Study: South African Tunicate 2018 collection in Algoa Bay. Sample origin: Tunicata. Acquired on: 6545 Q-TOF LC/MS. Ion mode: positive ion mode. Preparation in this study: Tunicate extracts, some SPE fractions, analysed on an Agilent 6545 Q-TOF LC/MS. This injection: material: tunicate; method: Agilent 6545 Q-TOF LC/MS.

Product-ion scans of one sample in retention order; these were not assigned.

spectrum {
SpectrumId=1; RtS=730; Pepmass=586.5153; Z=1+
57.0694,"100"
86.0580,"32"
126.0982,"67"
147.1153,"37"
176.0472,"65"
179.0620,"18"
219.1361,"66"
248.1048,"26"
337.2723,"87"
586.5097,"59"
}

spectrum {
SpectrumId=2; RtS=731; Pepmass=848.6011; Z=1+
223.0581,"8"
406.2666,"8"
772.5877,"1"
848.6016,"100"
}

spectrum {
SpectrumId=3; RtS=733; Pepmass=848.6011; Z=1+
59.0497,"4"
590.5588,"5"
693.4188,"4"
714.4528,"4"
780.4215,"1"
816.5978,"3"
848.5999,"100"
}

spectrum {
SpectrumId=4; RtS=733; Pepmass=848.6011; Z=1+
130.1604,"30"
133.0841,"33"
281.2458,"12"
540.2750,"31"
830.6050,"31"
848.6135,"100"
}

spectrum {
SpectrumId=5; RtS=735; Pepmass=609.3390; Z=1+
57.0688,"72"
81.0713,"15"
97.0530,"100"
138.0500,"47"
318.2757,"76"
609.3322,"73"
}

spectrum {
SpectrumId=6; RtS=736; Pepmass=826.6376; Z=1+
703.5017,"8"
720.4703,"4"
826.6357,"100"
}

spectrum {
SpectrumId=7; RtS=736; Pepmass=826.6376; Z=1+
57.0706,"27"
130.1562,"27"
451.3554,"10"
470.3058,"20"
554.8928,"6"
582.7455,"2"
603.3646,"14"
693.3273,"20"
826.6337,"100"
}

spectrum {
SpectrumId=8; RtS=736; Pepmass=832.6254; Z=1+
67.0109,"8"
95.0096,"24"
113.0205,"33"
116.0306,"18"
126.0259,"18"
138.0894,"9"
154.0811,"10"
167.0314,"6"
169.0463,"10"
185.0398,"15"
202.0157,"10"
244.0787,"6"
298.1263,"6"
316.1363,"8"
404.3470,"37"
406.3578,"9"
474.3881,"7"
494.3103,"12"
495.3120,"17"
504.2959,"10"
636.4420,"7"
832.6207,"100"
}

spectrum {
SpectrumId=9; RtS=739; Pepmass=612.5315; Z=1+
89.0565,"3"
105.0683,"5"
133.0857,"2"
183.1160,"1"
237.1612,"2"
260.2031,"4"
311.2278,"1"
312.2371,"1"
415.2520,"7"
444.3268,"3"
579.3444,"1"
595.5319,"1"
597.5442,"1"
612.5306,"100"
}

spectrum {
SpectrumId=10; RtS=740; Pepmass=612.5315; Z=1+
131.0869,"1"
200.1973,"1"
201.1608,"4"
205.1547,"5"
241.2568,"2"
311.2370,"3"
353.2156,"1"
415.2551,"7"
415.3595,"1"
416.2603,"3"
435.3737,"1"
544.3751,"1"
567.3963,"1"
595.5078,"1"
597.3719,"2"
612.5311,"100"
}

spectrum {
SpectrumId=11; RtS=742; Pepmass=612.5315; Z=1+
89.0571,"4"
111.0420,"1"
177.1105,"2"
358.3043,"1"
377.3011,"5"
612.5316,"100"
}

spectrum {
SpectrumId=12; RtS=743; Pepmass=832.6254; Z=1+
69.0687,"1"
126.0279,"1"
184.0340,"1"
185.0386,"1"
244.0769,"3"
280.1114,"2"
418.3605,"1"
462.2863,"1"
477.3034,"1"
523.3115,"1"
652.5624,"2"
669.5702,"1"
748.5166,"1"
752.5803,"1"
762.5693,"1"
775.5280,"1"
832.6246,"100"
}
